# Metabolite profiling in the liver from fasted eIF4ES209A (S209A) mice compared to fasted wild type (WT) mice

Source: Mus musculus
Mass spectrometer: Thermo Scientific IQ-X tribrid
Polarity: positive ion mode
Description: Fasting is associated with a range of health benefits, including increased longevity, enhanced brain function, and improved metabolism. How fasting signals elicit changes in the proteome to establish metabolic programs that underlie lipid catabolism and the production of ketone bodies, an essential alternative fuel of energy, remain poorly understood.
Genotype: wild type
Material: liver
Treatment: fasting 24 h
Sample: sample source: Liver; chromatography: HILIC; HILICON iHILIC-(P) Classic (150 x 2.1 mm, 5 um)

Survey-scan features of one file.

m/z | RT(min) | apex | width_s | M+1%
101.071 | 11.09 | 1.4e5 | 154 | -
128.107 | 11.09 | 9.6e4 | 13 | -
134.094 | 11.09 | 6.1e4 | 13 | -
155.079 | 11.09 | 5.6e4 | 13 | -
143.118 | 11.09 | 4.4e4 | 13 | -
177.061 | 11.09 | 4.2e4 | 13 | -
97.076 | 11.09 | 3.6e4 | 137 | -
133.103 | 11.11 | 6.4e4 | 14 | -
857.572 | 11.11 | 5.9e4 | 33 | -
98.071 | 11.11 | 5.2e4 | 21 | -
523.999 | 11.11 | 4.4e4 | 11 | -
114.055 | 11.11 | 4.2e4 | 107 | -
116.076 | 11.11 | 3.9e4 | 14 | -
133.101 | 11.14 | 1.0e5 | 9 | -
116.074 | 11.14 | 5.3e4 | 13 | -
133.104 | 11.14 | 5.0e4 | 11 | -
779.521 | 11.17 | 1.7e5 | 32 | -
857.271 | 11.17 | 6.5e4 | 27 | 56
857.172 | 11.17 | 6.0e4 | 17 | 71
779.247 | 11.17 | 4.1e4 | 30 | -
123.057 | 11.19 | 7.0e4 | 22 | -
952.523 | 11.19 | 4.5e4 | 6 | -
839.478 | 11.19 | 3.9e4 | 11 | -
714.728 | 11.22 | 2.9e5 | 32 | -
714.561 | 11.22 | 2.1e5 | 33 | 84
714.979 | 11.22 | 1.2e5 | 19 | -
213.640 | 11.22 | 9.7e4 | 13 | 23
202.647 | 11.22 | 8.0e4 | 11 | -
857.472 | 11.22 | 6.6e4 | 33 | -
186.106 | 11.22 | 5.8e4 | 14 | -
189.135 | 11.25 | 5.1e5 | 11 | 7
199.132 | 11.25 | 5.1e5 | 13 | 18
714.645 | 11.25 | 2.5e5 | 30 | -
779.703 | 11.25 | 1.9e5 | 28 | -
779.612 | 11.25 | 1.7e5 | 36 | -
779.429 | 11.25 | 1.7e5 | 33 | -
714.478 | 11.25 | 1.4e5 | 35 | 171
779.794 | 11.25 | 1.4e5 | 24 | -
779.338 | 11.25 | 9.8e4 | 30 | -
243.158 | 11.25 | 6.4e4 | 11 | 30
857.372 | 11.25 | 6.0e4 | 25 | -
780.067 | 11.25 | 4.5e4 | 8 | -
246.182 | 11.27 | 1.1e5 | 14 | -
779.885 | 11.27 | 9.1e4 | 24 | -
714.394 | 11.27 | 6.7e4 | 22 | -
193.132 | 11.30 | 4.8e5 | 13 | 17
144.102 | 11.32 | 4.7e5 | 13 | 6
188.140 | 11.32 | 3.2e5 | 11 | 8
72.081 | 11.32 | 1.2e5 | 17 | -
715.062 | 11.35 | 7.8e4 | 36 | -
186.124 | 11.35 | 7.5e4 | 19 | -
779.976 | 11.35 | 5.9e4 | 24 | -
372.217 | 11.38 | 2.5e5 | 13 | 15
130.086 | 11.40 | 1.5e5 | 14 | -
98.096 | 11.40 | 1.2e5 | 11 | -
113.107 | 11.40 | 7.2e4 | 14 | -
142.086 | 11.40 | 4.6e4 | 17 | -
230.125 | 11.48 | 9.0e4 | 13 | -
705.140 | 11.48 | 4.4e4 | 6 | -
142.948 | 11.62 | 6.5e4 | 44 | -
870.345 | 11.62 | 5.0e4 | 11 | -
705.225 | 11.62 | 3.7e4 | 24 | -
185.627 | 11.64 | 7.8e4 | 118 | -
128.954 | 11.64 | 4.7e4 | 33 | -
102.091 | 11.67 | 5.3e5 | 27 | -
246.209 | 11.67 | 4.5e4 | 14 | -
769.427 | 11.67 | 4.5e4 | 9 | -
174.128 | 11.67 | 4.5e4 | 33 | -
769.152 | 11.67 | 4.3e4 | 16 | -
611.144 | 11.67 | 4.1e4 | 8 | -
179.064 | 11.67 | 3.5e4 | 19 | -
247.179 | 11.69 | 5.7e5 | 11 | -
123.594 | 11.69 | 4.5e5 | 8 | -
74.096 | 11.69 | 2.8e5 | 213 | -
268.163 | 11.69 | 2.5e5 | 9 | 14
705.056 | 11.69 | 1.1e5 | 8 | -
839.478 | 11.69 | 7.0e4 | 9 | -
835.364 | 11.69 | 6.6e4 | 13 | -
103.956 | 11.69 | 5.7e4 | 210 | -
200.184 | 11.69 | 5.7e4 | 19 | -
903.742 | 11.69 | 5.7e4 | 11 | -
290.145 | 11.69 | 5.3e4 | 9 | -
940.213 | 11.69 | 4.9e4 | 8 | -
284.136 | 11.69 | 4.5e4 | 14 | -
370.247 | 11.69 | 4.5e4 | 17 | -
170.118 | 11.69 | 4.5e4 | 24 | -
705.308 | 11.69 | 4.2e4 | 11 | -
439.259 | 11.69 | 4.1e4 | 9 | -
218.139 | 11.69 | 4.0e4 | 30 | -
246.193 | 11.72 | 3.9e5 | 12 | 12
246.205 | 11.72 | 7.5e4 | 12 | -
229.155 | 11.72 | 5.9e4 | 11 | -
839.406 | 11.72 | 5.5e4 | 17 | -
228.232 | 11.72 | 4.9e4 | 38 | -
270.148 | 11.72 | 4.1e4 | 16 | -
124.096 | 11.75 | 6.1e4 | 11 | -
120.106 | 11.77 | 9.4e4 | 19 | -
216.632 | 11.77 | 6.7e4 | 14 | -
835.208 | 11.77 | 5.9e4 | 6 | -
940.057 | 11.77 | 5.5e4 | 5 | -
325.161 | 11.90 | 7.5e4 | 13 | -
262.129 | 11.90 | 4.9e4 | 13 | -
147.106 | 11.93 | 1.1e5 | 9 | -
147.104 | 11.93 | 4.6e4 | 11 | -
191.077 | 11.95 | 1.5e5 | 14 | -
130.089 | 11.95 | 1.1e5 | 9 | -
303.203 | 11.95 | 1.1e5 | 11 | -
212.084 | 11.95 | 1.0e5 | 19 | -
212.107 | 11.95 | 8.3e4 | 33 | -
84.083 | 11.95 | 6.7e4 | 11 | -
340.191 | 11.95 | 5.2e4 | 16 | -
315.188 | 11.95 | 5.1e4 | 14 | -
129.102 | 11.98 | 4.3e5 | 14 | 6
174.124 | 11.98 | 2.8e5 | 13 | 7
100.076 | 11.98 | 2.4e5 | 16 | 6
169.095 | 11.98 | 2.2e5 | 14 | -
85.065 | 11.98 | 1.7e5 | 14 | -
82.065 | 11.98 | 6.6e4 | 16 | -
156.113 | 11.98 | 5.6e4 | 13 | -
212.111 | 11.98 | 4.1e4 | 22 | -
188.140 | 12.01 | 3.2e5 | 11 | 8
147.106 | 12.01 | 1.7e5 | 11 | -
148.110 | 12.01 | 1.4e5 | 13 | -
147.107 | 12.01 | 9.7e4 | 11 | -
185.069 | 12.01 | 7.3e4 | 14 | -
117.102 | 12.03 | 1.1e5 | 17 | -
839.369 | 12.03 | 4.5e4 | 11 | -
210.109 | 12.03 | 4.1e4 | 17 | -
130.082 | 12.03 | 3.8e4 | 9 | -
215.095 | 12.03 | 3.7e4 | 19 | -
423.184 | 12.06 | 1.5e5 | 19 | 20
212.086 | 12.06 | 9.8e4 | 20 | -
835.418 | 12.06 | 5.0e4 | 5 | -
143.082 | 12.06 | 4.4e4 | 247 | -
835.312 | 12.06 | 3.8e4 | 13 | -
881.663 | 12.09 | 3.6e4 | 36 | -
175.119 | 12.27 | 2.9e5 | 13 | 6
793.497 | 12.27 | 3.6e4 | 11 | -
881.774 | 12.38 | 4.0e4 | 14 | -
333.170 | 12.40 | 9.2e4 | 33 | -
142.948 | 12.40 | 6.5e4 | 32 | -
428.251 | 12.40 | 3.9e4 | 9 | -
120.106 | 12.43 | 7.5e4 | 8 | -
212.105 | 12.43 | 6.8e4 | 27 | -
279.094 | 12.43 | 6.8e4 | 82 | -
939.932 | 12.43 | 4.0e4 | 8 | -
123.059 | 12.43 | 3.8e4 | 22 | -
189.135 | 12.45 | 2.4e5 | 11 | -
146.165 | 12.45 | 1.2e5 | 50 | -
121.966 | 12.45 | 1.1e5 | 210 | -
235.081 | 12.45 | 6.4e4 | 36 | -
218.187 | 12.45 | 5.4e4 | 19 | -
839.331 | 12.45 | 5.4e4 | 16 | -
252.049 | 12.45 | 5.2e4 | 36 | -
235.913 | 12.45 | 5.2e4 | 79 | -
445.166 | 12.45 | 4.6e4 | 30 | -
145.134 | 12.45 | 4.1e4 | 85 | -
355.155 | 12.45 | 4.1e4 | 16 | -
164.930 | 12.45 | 3.6e4 | 22 | -
903.857 | 12.51 | 6.3e4 | 9 | -
198.209 | 12.51 | 6.2e4 | 49 | -
158.097 | 12.51 | 5.0e4 | 96 | -
104.082 | 12.51 | 4.9e4 | 16 | -
835.312 | 12.51 | 4.9e4 | 14 | -
127.087 | 12.51 | 4.0e4 | 92 | -
559.159 | 12.51 | 3.6e4 | 46 | -
250.051 | 12.53 | 5.1e5 | 47 | 8
113.071 | 12.53 | 6.5e4 | 210 | -
405.200 | 12.53 | 5.1e4 | 19 | -
123.085 | 12.53 | 4.5e4 | 80 | -
783.513 | 12.53 | 3.6e4 | 11 | -
128.954 | 12.56 | 6.4e4 | 27 | -
139.050 | 12.61 | 3.9e4 | 223 | -
252.163 | 12.64 | 4.1e5 | 13 | 23
306.853 | 12.64 | 3.9e4 | 24 | -
939.972 | 12.69 | 4.6e4 | 9 | -
300.845 | 12.69 | 4.1e4 | 21 | -
524.770 | 12.69 | 3.8e4 | 11 | -
262.889 | 12.72 | 4.1e5 | 13 | -
274.960 | 12.72 | 1.3e5 | 9 | -
514.859 | 12.72 | 1.1e5 | 8 | -
288.254 | 12.72 | 6.7e4 | 66 | -
519.814 | 12.72 | 6.4e4 | 9 | -
278.863 | 12.72 | 6.0e4 | 13 | -
497.833 | 12.72 | 5.8e4 | 9 | -
259.937 | 12.72 | 5.8e4 | 9 | -
126.066 | 12.72 | 5.0e4 | 90 | -
279.915 | 12.72 | 4.8e4 | 13 | -
502.788 | 12.72 | 4.4e4 | 9 | -
244.191 | 12.72 | 4.2e4 | 65 | -
303.903 | 12.72 | 4.0e4 | 13 | -
979.262 | 12.72 | 3.8e4 | 14 | -
284.871 | 12.77 | 1.5e5 | 21 | -
903.974 | 12.85 | 3.8e4 | 16 | -
247.094 | 12.88 | 8.6e4 | 65 | -
333.169 | 12.88 | 6.5e4 | 32 | -
158.154 | 12.88 | 5.4e4 | 92 | -
120.106 | 12.88 | 4.9e4 | 19 | -
120.104 | 12.90 | 5.6e4 | 28 | -
123.058 | 12.90 | 4.2e4 | 24 | -
137.065 | 12.95 | 5.5e4 | 85 | -
372.320 | 13.01 | 5.1e4 | 68 | -
100.112 | 13.06 | 1.1e5 | 87 | -
111.055 | 13.06 | 9.9e4 | 250 | -
257.150 | 13.06 | 7.3e4 | 69 | -
870.492 | 13.06 | 6.2e4 | 11 | -
839.297 | 13.06 | 5.9e4 | 9 | -
199.181 | 13.09 | 3.4e5 | 254 | -
337.900 | 13.09 | 2.6e5 | 9 | -
371.317 | 13.09 | 2.1e5 | 68 | -
239.139 | 13.09 | 2.0e5 | 73 | -
252.144 | 13.09 | 1.7e5 | 82 | -
202.180 | 13.09 | 1.5e5 | 225 | 16
250.119 | 13.09 | 1.4e5 | 81 | -
212.165 | 13.09 | 1.4e5 | 82 | -
149.023 | 13.09 | 1.1e5 | 77 | -
310.202 | 13.09 | 1.1e5 | 66 | 24
97.991 | 13.09 | 1.0e5 | 87 | -
365.208 | 13.09 | 1.0e5 | 68 | -
383.219 | 13.09 | 9.1e4 | 66 | -
241.155 | 13.09 | 8.1e4 | 68 | -
172.153 | 13.09 | 7.7e4 | 90 | -
342.855 | 13.09 | 6.2e4 | 11 | -
233.915 | 13.09 | 5.9e4 | 76 | -
227.184 | 13.09 | 5.2e4 | 41 | -
97.040 | 13.09 | 5.2e4 | 85 | -
155.154 | 13.09 | 5.0e4 | 226 | -
187.108 | 13.09 | 4.8e4 | 69 | -
174.128 | 13.09 | 4.4e4 | 85 | -
100.024 | 13.09 | 4.3e4 | 82 | -
200.128 | 13.09 | 4.2e4 | 73 | -
364.837 | 13.09 | 3.6e4 | 9 | -
903.857 | 13.11 | 4.7e4 | 20 | -
127.050 | 13.16 | 6.3e4 | 88 | -
870.456 | 13.16 | 5.8e4 | 6 | -
405.201 | 13.16 | 4.4e4 | 39 | -
904.013 | 13.19 | 5.5e4 | 8 | -
105.066 | 13.19 | 4.0e4 | 33 | -
870.418 | 13.24 | 4.6e4 | 17 | -
226.144 | 13.32 | 8.8e4 | 84 | -
142.948 | 13.32 | 6.5e4 | 36 | -
163.133 | 13.32 | 6.3e4 | 87 | -
421.174 | 13.32 | 5.8e4 | 16 | -
128.082 | 13.32 | 4.2e4 | 39 | -
839.369 | 13.32 | 3.7e4 | 11 | -
232.041 | 13.32 | 3.6e4 | 17 | -
90.091 | 13.35 | 5.0e5 | 248 | -
146.165 | 13.35 | 2.1e5 | 27 | 10
72.081 | 13.35 | 1.1e5 | 39 | -
279.159 | 13.35 | 8.7e4 | 68 | -
109.076 | 13.35 | 5.3e4 | 208 | -
123.964 | 13.35 | 5.1e4 | 93 | -
168.066 | 13.35 | 3.8e4 | 87 | -
95.060 | 13.37 | 3.9e5 | 92 | -
112.087 | 13.37 | 2.8e5 | 92 | 6
169.134 | 13.37 | 1.5e5 | 87 | 11
126.055 | 13.37 | 8.2e4 | 213 | -
127.073 | 13.37 | 6.9e4 | 85 | -
250.892 | 13.37 | 6.9e4 | 13 | -
198.209 | 13.37 | 5.8e4 | 41 | 25
169.097 | 13.37 | 5.7e4 | 76 | -
290.885 | 13.37 | 5.5e4 | 11 | -
164.930 | 13.37 | 5.2e4 | 30 | -
123.060 | 13.37 | 4.6e4 | 13 | -
160.181 | 13.37 | 4.4e4 | 24 | -
146.093 | 13.37 | 3.6e4 | 81 | -
128.954 | 13.40 | 3.9e5 | 13 | -
234.918 | 13.40 | 9.1e4 | 10 | -
168.946 | 13.40 | 7.4e4 | 10 | -
274.911 | 13.40 | 6.4e4 | 10 | -
123.058 | 13.40 | 3.6e4 | 9 | -
296.000 | 13.43 | 1.8e5 | 10 | -
297.997 | 13.43 | 7.3e4 | 10 | -
190.876 | 13.43 | 3.9e4 | 8 | -
124.904 | 13.45 | 4.3e4 | 10 | -
94.930 | 13.51 | 4.9e5 | 8 | -
140.878 | 13.53 | 6.4e4 | 8 | -
234.840 | 13.61 | 2.0e5 | 12 | -
370.755 | 13.61 | 1.8e5 | 9 | -
276.832 | 13.61 | 1.4e5 | 12 | -
180.872 | 13.61 | 1.2e5 | 16 | -
160.895 | 13.61 | 8.0e4 | 16 | -
176.868 | 13.61 | 7.6e4 | 12 | -
372.753 | 13.61 | 7.4e4 | 11 | -
438.725 | 13.61 | 7.0e4 | 11 | -
176.867 | 13.61 | 6.6e4 | 16 | -
138.920 | 13.61 | 6.4e4 | 16 | -
492.693 | 13.61 | 6.3e4 | 11 | -
414.745 | 13.61 | 6.0e4 | 11 | -
376.789 | 13.61 | 5.7e4 | 11 | -
536.683 | 13.61 | 5.5e4 | 9 | -
278.830 | 13.61 | 4.8e4 | 12 | -
574.639 | 13.61 | 4.7e4 | 9 | -
622.728 | 13.61 | 4.4e4 | 11 | -
460.771 | 13.61 | 4.0e4 | 12 | -
494.691 | 13.61 | 3.6e4 | 9 | -
452.701 | 13.61 | 3.6e4 | 9 | -
420.753 | 13.64 | 3.3e5 | 14 | 3
436.727 | 13.64 | 1.7e5 | 11 | -
476.719 | 13.64 | 1.7e5 | 12 | -
398.771 | 13.64 | 1.6e5 | 12 | -
558.665 | 13.64 | 1.4e5 | 11 | -
520.709 | 13.64 | 1.1e5 | 12 | -
478.717 | 13.64 | 8.0e4 | 12 | -
498.727 | 13.64 | 7.4e4 | 11 | -
560.663 | 13.64 | 6.6e4 | 11 | -
400.769 | 13.64 | 5.6e4 | 12 | -
302.810 | 13.64 | 5.3e4 | 12 | -
606.754 | 13.64 | 5.2e4 | 12 | -
644.710 | 13.64 | 5.1e4 | 12 | -
560.727 | 13.64 | 5.0e4 | 11 | -
660.684 | 13.64 | 4.2e4 | 9 | -
658.621 | 13.64 | 3.9e4 | 11 | -
582.710 | 13.64 | 3.9e4 | 12 | -
160.892 | 13.64 | 3.9e4 | 16 | -
604.691 | 13.64 | 3.8e4 | 14 | -
98.926 | 13.64 | 3.7e4 | 17 | -
382.797 | 13.67 | 2.1e5 | 14 | 5
542.691 | 13.67 | 1.8e5 | 12 | 7
482.753 | 13.67 | 1.0e5 | 14 | -
260.858 | 13.67 | 9.8e4 | 14 | -
160.908 | 13.67 | 7.6e4 | 16 | -
164.898 | 13.67 | 6.8e4 | 16 | -
582.683 | 13.67 | 6.5e4 | 12 | -
642.647 | 13.67 | 5.9e4 | 11 | -
544.753 | 13.67 | 4.7e4 | 14 | -
176.883 | 13.67 | 4.6e4 | 16 | -
506.733 | 13.67 | 4.2e4 | 12 | -
522.707 | 13.67 | 4.1e4 | 12 | -
528.779 | 13.67 | 4.1e4 | 12 | -
598.657 | 13.67 | 4.1e4 | 12 | -
484.751 | 13.67 | 4.1e4 | 14 | -
566.736 | 13.67 | 3.8e4 | 12 | -
404.779 | 13.69 | 4.3e5 | 12 | 4
460.745 | 13.69 | 2.5e5 | 12 | -
526.717 | 13.69 | 2.1e5 | 12 | 6
366.823 | 13.69 | 1.3e5 | 14 | -
466.779 | 13.69 | 9.9e4 | 12 | -
462.744 | 13.69 | 8.9e4 | 12 | -
504.735 | 13.69 | 8.9e4 | 12 | -
566.709 | 13.69 | 7.3e4 | 11 | -
446.770 | 13.69 | 6.7e4 | 12 | -
488.761 | 13.69 | 6.4e4 | 12 | -
626.673 | 13.69 | 6.1e4 | 11 | -
648.655 | 13.69 | 6.1e4 | 11 | -
144.932 | 13.69 | 5.7e4 | 16 | -
664.629 | 13.69 | 5.5e4 | 12 | -
360.815 | 13.69 | 4.9e4 | 16 | -
628.736 | 13.69 | 4.6e4 | 12 | -
256.861 | 13.69 | 4.6e4 | 14 | -
610.699 | 13.69 | 4.3e4 | 11 | -
590.780 | 13.69 | 3.8e4 | 14 | -
726.629 | 13.69 | 3.7e4 | 12 | -
584.681 | 13.69 | 3.6e4 | 12 | -
444.798 | 13.69 | 3.6e4 | 14 | -
388.805 | 13.72 | 3.6e5 | 12 | 3
444.771 | 13.72 | 2.6e5 | 11 | -
372.831 | 13.72 | 1.8e5 | 11 | -
428.797 | 13.72 | 1.8e5 | 12 | -
80.954 | 13.72 | 1.6e5 | 17 | -
510.743 | 13.72 | 1.6e5 | 12 | -
240.887 | 13.72 | 1.5e5 | 12 | -
350.849 | 13.72 | 7.1e4 | 12 | -
450.805 | 13.72 | 6.0e4 | 12 | -
550.735 | 13.72 | 5.2e4 | 11 | -
632.681 | 13.72 | 4.9e4 | 11 | -
512.741 | 13.72 | 4.8e4 | 12 | -
344.841 | 13.72 | 4.5e4 | 14 | -
430.796 | 13.72 | 4.2e4 | 11 | -
290.885 | 13.74 | 2.7e5 | 11 | -
168.946 | 13.74 | 2.3e5 | 12 | -
224.913 | 13.74 | 1.3e5 | 12 | -
234.918 | 13.74 | 1.2e5 | 12 | -
494.769 | 13.74 | 8.5e4 | 11 | -
412.824 | 13.74 | 7.5e4 | 11 | -
356.857 | 13.74 | 6.3e4 | 9 | -
144.921 | 13.74 | 5.4e4 | 14 | -
144.922 | 13.74 | 4.9e4 | 11 | -
274.911 | 13.74 | 4.0e4 | 11 | -
146.980 | 14.01 | 3.8e5 | 246 | -
124.087 | 14.01 | 3.7e5 | 229 | -
199.181 | 14.01 | 3.6e5 | 248 | -
81.045 | 14.01 | 1.2e5 | 245 | -
162.076 | 14.01 | 9.5e4 | 248 | -
84.081 | 14.01 | 8.8e4 | 74 | -
92.037 | 14.01 | 4.7e4 | 121 | -
121.966 | 14.03 | 1.1e5 | 224 | -
202.180 | 14.06 | 1.7e5 | 248 | -
187.127 | 14.06 | 1.0e5 | 248 | -
166.098 | 14.06 | 4.8e4 | 182 | -
118.086 | 14.09 | 2.5e5 | 243 | -
250.119 | 14.09 | 1.5e5 | 239 | 14
421.174 | 14.09 | 7.8e4 | 129 | 25
206.140 | 14.09 | 7.0e4 | 185 | -
198.209 | 14.09 | 5.4e4 | 160 | -
248.170 | 14.11 | 9.6e4 | 155 | -
189.114 | 14.11 | 3.9e4 | 149 | -
146.081 | 14.14 | 1.2e5 | 248 | -
165.114 | 14.17 | 1.5e5 | 199 | -
125.071 | 14.17 | 1.3e5 | 246 | -
